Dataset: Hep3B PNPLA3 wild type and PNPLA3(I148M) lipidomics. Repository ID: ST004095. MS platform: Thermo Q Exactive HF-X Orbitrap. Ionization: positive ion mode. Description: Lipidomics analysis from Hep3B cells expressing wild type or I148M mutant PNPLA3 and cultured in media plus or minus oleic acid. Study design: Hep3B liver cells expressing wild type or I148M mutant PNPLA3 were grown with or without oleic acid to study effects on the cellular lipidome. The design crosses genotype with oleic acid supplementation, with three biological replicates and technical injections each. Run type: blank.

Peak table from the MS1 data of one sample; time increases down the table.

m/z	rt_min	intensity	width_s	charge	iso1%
833.6799	14.71	6.9e5	7	-	-
388.2537	14.71	6.6e5	7	-	-
832.6787	14.71	6.3e5	9	-	-
828.2275	14.71	6.2e5	6	-	-
208.5561	14.71	6.1e5	9	-	-
571.5746	14.71	6.0e5	13	-	-
208.0619	14.71	5.8e5	10	-	-
208.5610	14.71	4.9e5	9	-	-
799.1814	14.72	7.9e5	7	-	-
569.5178	14.72	7.7e5	6	-	-
854.1682	14.72	7.2e5	9	-	-
341.1083	14.72	7.0e5	10	-	-
561.6549	14.72	6.9e5	7	-	-
424.3630	14.72	5.8e5	32	-	-
302.7914	14.72	5.1e5	11	-	-
855.1675	14.74	7.5e5	9	-	-
846.2558	14.74	7.4e5	8	1	72
623.6196	14.74	7.1e5	7	-	-
327.3368	14.74	6.5e5	11	-	-
731.6852	14.74	4.2e5	20	-	-
226.9513	14.75	3.3e5	54	-	-
609.6331	14.78	2.4e5	4	-	-
1150.3194	14.80	5.2e5	5	-	-
1148.3215	14.80	4.4e5	4	1	101
664.6424	14.80	2.4e5	7	-	-
535.5456	14.80	1.8e5	16	-	-
1389.1895	14.80	1.7e5	5	-	-
497.4238	14.81	3.5e5	49	-	-
623.4994	14.83	2.9e5	15	-	-
777.5762	14.83	2.3e5	15	-	-
708.5107	14.84	2.2e5	17	-	-
233.0783	14.84	1.7e5	47	-	-
536.5043	14.84	1.6e5	35	-	-
1316.2917	14.86	5.9e5	8	1	100
1336.3925	14.86	5.0e5	8	1	103
1315.2940	14.86	4.1e5	7	-	-
1261.3256	14.86	3.1e5	7	1	52
1335.3922	14.86	2.8e5	6	-	-
469.3928	14.86	2.6e5	24	-	-
1311.3797	14.86	2.4e5	7	-	-
761.2200	14.86	2.3e5	32	-	-
1309.3813	14.86	2.3e5	4	-	-
1282.8295	14.86	2.3e5	6	-	-
1309.0908	14.86	1.9e5	6	-	-
261.0657	14.86	1.5e5	43	-	-
470.3504	14.86	1.5e5	8	-	-
506.5129	14.87	3.4e5	28	-	-
220.9344	14.87	2.8e5	47	-	-
205.0747	14.87	2.3e5	48	-	-
737.5090	14.87	2.2e5	45	-	-
577.5123	14.87	2.2e5	32	-	-
878.6406	14.87	1.6e5	36	-	-
228.0733	14.89	1.9e5	5	-	-
703.5397	14.90	5.0e5	48	-	-
578.6593	14.90	1.8e5	6	-	-
981.8590	14.90	1.8e5	46	-	-
1176.2095	14.92	2.8e5	6	1	87
213.0868	14.92	1.8e5	47	-	-
425.3657	14.92	1.4e5	5	-	-
1206.2929	14.93	1.8e5	8	1	116
237.1847	14.93	1.7e5	45	-	-
1158.3072	14.98	4.3e5	9	1	91
1157.3058	14.98	3.2e5	9	-	-
1116.3521	15.03	3.8e5	10	1	62
1114.3547	15.03	3.2e5	9	1	105
709.5151	15.03	1.8e5	36	-	-
1042.9421	15.04	2.0e5	44	-	-
633.6291	15.06	1.6e5	43	-	-
517.2559	15.07	2.5e5	49	-	-
722.5273	15.07	1.6e5	43	-	-
1056.2760	15.09	4.4e5	8	1	90
581.5721	15.09	3.5e5	47	-	-
743.6774	15.09	2.4e5	43	-	-
226.0119	15.11	1.6e5	46	-	-
443.1827	15.12	2.7e5	50	-	-
1326.2268	15.14	6.7e5	22	-	-
330.2636	15.17	2.5e5	47	-	-
384.3470	15.17	1.8e5	44	-	-
591.4956	15.17	1.7e5	10	-	-
403.2325	15.18	2.6e5	45	-	-
772.2736	15.18	2.0e5	9	1	71
745.6968	15.18	1.9e5	22	-	-
415.2113	15.18	1.9e5	33	-	-
682.5982	15.18	1.4e5	19	-	-
201.1096	15.20	2.5e5	47	-	-
659.6000	15.20	2.1e5	48	-	-
718.6168	15.20	1.8e5	21	-	-
302.2687	15.20	1.5e5	32	-	-
272.1549	15.22	1.5e5	36	-	-
1206.2952	15.23	2.9e5	10	1	106
651.5306	15.23	2.2e5	48	-	-
355.2822	15.23	1.5e5	43	-	-
261.1096	15.26	2.0e5	43	-	-
773.6888	15.26	1.4e5	45	-	-
940.2200	15.28	3.3e5	6	1	65
761.6966	15.28	2.7e5	47	-	-
760.6674	15.28	2.0e5	35	-	-
551.2403	15.29	2.3e5	46	-	-
739.7028	15.29	1.5e5	38	-	-
643.5265	15.31	1.5e5	14	-	-
